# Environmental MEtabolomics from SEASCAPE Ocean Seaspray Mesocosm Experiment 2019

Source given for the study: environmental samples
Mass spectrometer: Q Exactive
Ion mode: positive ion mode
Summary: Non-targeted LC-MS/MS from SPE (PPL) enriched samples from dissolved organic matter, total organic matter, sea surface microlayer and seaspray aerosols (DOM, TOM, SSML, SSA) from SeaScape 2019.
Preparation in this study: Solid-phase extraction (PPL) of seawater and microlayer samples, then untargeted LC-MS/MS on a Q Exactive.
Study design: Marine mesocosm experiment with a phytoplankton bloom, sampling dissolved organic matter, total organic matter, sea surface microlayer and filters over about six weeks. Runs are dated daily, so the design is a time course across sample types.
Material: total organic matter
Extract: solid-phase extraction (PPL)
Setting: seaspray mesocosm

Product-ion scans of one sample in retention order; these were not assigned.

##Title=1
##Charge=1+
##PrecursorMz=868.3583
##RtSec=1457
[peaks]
152.062=0.14; 153.070=0.34; 167.087=0.10; 169.068=0.48; 171.080=0.07; 177.073=0.09; 193.105=0.08; 227.091=0.16
229.068=1.00; 245.099=0.21; 247.078=0.21; 268.980=0.08; 285.012=0.09; 290.159=0.06; 330.962=0.07; 344.986=0.40
345.006=0.44; 346.954=0.19; 401.023=0.10; 403.003=0.15; 419.036=0.15; 421.008=0.30; 437.049=0.10; 439.027=0.10
443.072=0.05; 479.039=0.09; 495.071=0.17; 537.119=0.06

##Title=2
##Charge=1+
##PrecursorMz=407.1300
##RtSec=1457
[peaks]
115.964=0.12; 117.960=0.68; 129.997=0.10; 132.995=0.05; 133.975=0.19; 135.970=1.00; 141.983=0.05; 141.995=0.07
142.991=0.05; 144.995=0.08; 145.015=0.06; 147.012=0.26; 148.006=0.05; 156.011=0.04; 157.032=0.05; 157.991=0.16
158.986=0.12; 160.006=0.06; 161.027=0.05; 163.006=0.08; 165.021=0.05; 175.006=0.04; 175.043=0.11; 177.020=0.04
213.095=0.11; 215.927=0.16; 233.938=0.29; 243.105=0.08

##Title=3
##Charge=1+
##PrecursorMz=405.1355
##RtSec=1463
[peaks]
115.964=0.67; 128.001=0.10; 131.000=0.08; 133.975=1.00; 140.001=0.08; 140.996=0.04; 143.000=0.12; 145.016=0.27
154.016=0.03; 155.037=0.08; 155.995=0.18; 156.991=0.11; 157.016=0.04; 158.011=0.04; 158.995=0.04; 159.031=0.06
161.011=0.09; 163.026=0.05; 168.032=0.04; 171.031=0.03; 173.011=0.04; 173.047=0.14; 181.053=0.04; 199.063=0.03
211.099=0.14; 213.932=0.13; 231.942=0.26; 241.110=0.10

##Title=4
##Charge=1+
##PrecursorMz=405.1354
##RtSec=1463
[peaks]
115.964=0.66; 128.001=0.10; 131.000=0.08; 133.975=1.00; 139.988=0.03; 140.000=0.06; 140.996=0.05; 143.000=0.09
145.016=0.27; 149.011=0.03; 154.016=0.05; 155.036=0.07; 155.995=0.17; 156.991=0.14; 158.011=0.05; 159.031=0.05
161.011=0.11; 163.027=0.06; 168.032=0.03; 170.011=0.03; 171.031=0.04; 173.011=0.04; 173.047=0.12; 181.052=0.04
211.100=0.10; 213.932=0.14; 231.942=0.31; 241.110=0.08

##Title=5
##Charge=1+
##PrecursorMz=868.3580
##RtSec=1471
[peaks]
93.036=0.07; 152.062=0.14; 153.070=0.39; 167.052=0.09; 167.088=0.10; 169.068=0.43; 171.081=0.10; 177.073=0.11
195.084=0.08; 227.089=0.18; 229.068=1.00; 245.099=0.21; 247.079=0.25; 285.009=0.07; 330.961=0.08; 342.997=0.13
344.980=0.35; 345.005=0.33; 346.956=0.16; 401.017=0.10; 402.998=0.13; 419.029=0.16; 421.008=0.33; 437.040=0.09
439.020=0.06; 479.030=0.08; 495.061=0.13; 497.039=0.07

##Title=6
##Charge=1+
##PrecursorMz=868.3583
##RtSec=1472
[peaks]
93.036=0.08; 152.062=0.16; 153.070=0.40; 167.053=0.13; 167.087=0.07; 169.068=0.45; 171.080=0.09; 177.073=0.09
193.105=0.07; 195.084=0.09; 227.088=0.18; 229.068=1.00; 245.099=0.18; 247.079=0.23; 285.011=0.06; 330.961=0.09
342.997=0.10; 344.982=0.34; 345.007=0.40; 346.956=0.17; 401.018=0.09; 402.996=0.14; 419.029=0.16; 421.008=0.29
437.040=0.10; 479.028=0.09; 495.060=0.16; 497.038=0.07

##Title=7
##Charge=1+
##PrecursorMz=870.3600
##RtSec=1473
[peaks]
109.891=0.09; 152.061=0.19; 153.070=0.42; 167.052=0.10; 167.087=0.16; 169.068=0.57; 170.070=0.11; 171.080=0.12
177.073=0.14; 227.088=0.24; 229.068=1.00; 230.070=0.33; 231.067=0.17; 245.099=0.20; 246.102=0.11; 247.078=0.23
345.011=0.13; 345.977=0.16; 346.014=0.17; 346.975=0.23; 347.012=0.26; 347.960=0.15; 348.955=0.12; 405.001=0.11
421.027=0.14; 422.016=0.18; 423.014=0.21; 497.068=0.17

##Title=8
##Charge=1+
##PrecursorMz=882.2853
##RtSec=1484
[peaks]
91.058=0.08; 93.037=0.10; 167.054=0.07; 167.088=0.07; 169.068=0.50; 177.073=0.04; 225.075=0.04; 243.086=0.31
245.066=0.21; 266.054=0.02; 269.102=0.05; 299.125=0.02; 306.927=0.03; 341.666=0.03; 344.979=0.02; 400.989=0.07
402.964=0.15; 404.943=0.34; 406.924=0.05; 418.995=0.79; 422.958=0.05; 458.108=0.02; 462.972=0.05; 478.995=1.00
505.021=0.03; 540.985=0.02; 551.047=0.02; 574.935=0.02

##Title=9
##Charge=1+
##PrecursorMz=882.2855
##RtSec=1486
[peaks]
75.936=0.03; 91.058=0.12; 93.036=0.13; 122.860=0.03; 139.184=0.03; 167.054=0.06; 167.087=0.06; 169.068=0.53
172.128=0.03; 177.073=0.04; 225.076=0.05; 243.087=0.34; 245.065=0.21; 252.193=0.03; 269.103=0.05; 275.798=0.04
337.050=0.03; 392.076=0.03; 400.990=0.05; 402.964=0.11; 404.943=0.30; 406.926=0.04; 418.995=0.82; 422.957=0.05
462.964=0.10; 478.995=1.00; 576.260=0.04; 818.368=0.03

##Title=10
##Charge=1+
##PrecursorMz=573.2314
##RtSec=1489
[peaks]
198.965=0.05; 228.975=0.01; 270.986=0.37; 271.989=0.02; 273.179=0.01; 288.996=0.04; 345.022=0.08; 573.231=1.00

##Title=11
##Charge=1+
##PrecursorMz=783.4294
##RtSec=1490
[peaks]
146.981=0.09; 230.992=0.02; 270.986=0.31; 273.180=0.24; 288.996=0.06; 307.226=0.02; 329.028=0.30; 453.281=0.04
555.151=0.09; 555.237=1.00; 556.224=0.05

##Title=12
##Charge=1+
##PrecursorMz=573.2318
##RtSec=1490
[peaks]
168.953=0.03; 198.964=0.13; 228.976=0.07; 270.986=1.00; 288.996=0.10; 345.023=0.24

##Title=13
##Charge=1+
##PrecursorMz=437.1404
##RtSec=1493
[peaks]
116.972=0.08; 191.037=0.13; 193.016=0.21; 205.052=0.16; 207.032=0.12; 211.027=0.09; 217.053=0.14; 218.061=0.44
219.068=0.92; 231.068=0.35; 232.076=1.00; 233.084=0.35; 235.063=0.13; 245.084=0.09; 246.092=0.27; 247.099=0.07
273.116=0.16; 274.123=0.19; 297.010=0.07; 299.025=0.12; 311.025=0.24; 313.041=0.07; 325.041=0.07; 334.168=0.13
353.072=0.10; 409.119=0.17; 414.124=0.12; 432.135=0.32

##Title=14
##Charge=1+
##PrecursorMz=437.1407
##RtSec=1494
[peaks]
116.972=0.06; 190.016=0.07; 191.036=0.09; 193.016=0.19; 205.052=0.14; 207.032=0.09; 211.027=0.08; 217.053=0.12
218.060=0.38; 219.068=0.92; 231.068=0.34; 232.076=1.00; 233.084=0.29; 235.063=0.13; 245.084=0.08; 246.092=0.21
273.116=0.15; 274.123=0.18; 290.983=0.07; 299.025=0.12; 311.025=0.22; 313.041=0.06; 325.040=0.06; 334.168=0.09
353.072=0.08; 409.119=0.17; 414.125=0.10; 432.135=0.31

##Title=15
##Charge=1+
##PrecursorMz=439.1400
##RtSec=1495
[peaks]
193.032=0.10; 195.012=0.16; 207.047=0.11; 209.027=0.09; 213.023=0.08; 219.052=0.12; 219.068=0.13; 220.056=0.39
221.063=1.00; 232.076=0.16; 233.064=0.30; 234.071=0.95; 235.079=0.28; 237.058=0.17; 247.079=0.08; 248.086=0.20
275.111=0.14; 276.118=0.19; 288.984=0.09; 292.981=0.09; 299.007=0.10; 301.020=0.11; 313.020=0.28; 336.163=0.11
355.067=0.10; 411.116=0.19; 416.120=0.12; 434.131=0.36

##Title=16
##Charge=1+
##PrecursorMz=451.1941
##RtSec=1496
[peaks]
116.972=0.20; 205.053=0.13; 218.061=0.32; 219.068=0.37; 231.069=0.23; 232.076=0.40; 233.084=0.26; 245.084=0.14
246.092=0.33; 247.100=0.14; 249.030=0.20; 260.108=0.17; 273.116=0.16; 287.960=0.59; 288.140=0.15; 296.996=0.33
299.027=0.18; 311.027=0.25; 312.034=0.13; 315.022=0.15; 325.043=0.20; 326.048=0.24; 328.987=0.41; 340.068=0.17
348.186=0.27; 353.072=0.80; 428.140=0.24; 446.151=1.00

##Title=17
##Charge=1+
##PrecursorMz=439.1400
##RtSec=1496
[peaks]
193.033=0.10; 195.013=0.25; 196.992=0.10; 207.048=0.13; 219.068=0.12; 220.056=0.39; 221.063=1.00; 232.075=0.16
233.063=0.29; 234.071=1.00; 235.079=0.21; 237.058=0.16; 247.081=0.14; 248.087=0.15; 275.113=0.13; 276.120=0.18
289.089=0.15; 292.981=0.10; 301.021=0.11; 313.020=0.28; 324.970=0.12; 327.040=0.16; 336.167=0.13; 341.051=0.26
355.072=0.15; 359.064=0.12; 411.116=0.22; 434.131=0.37
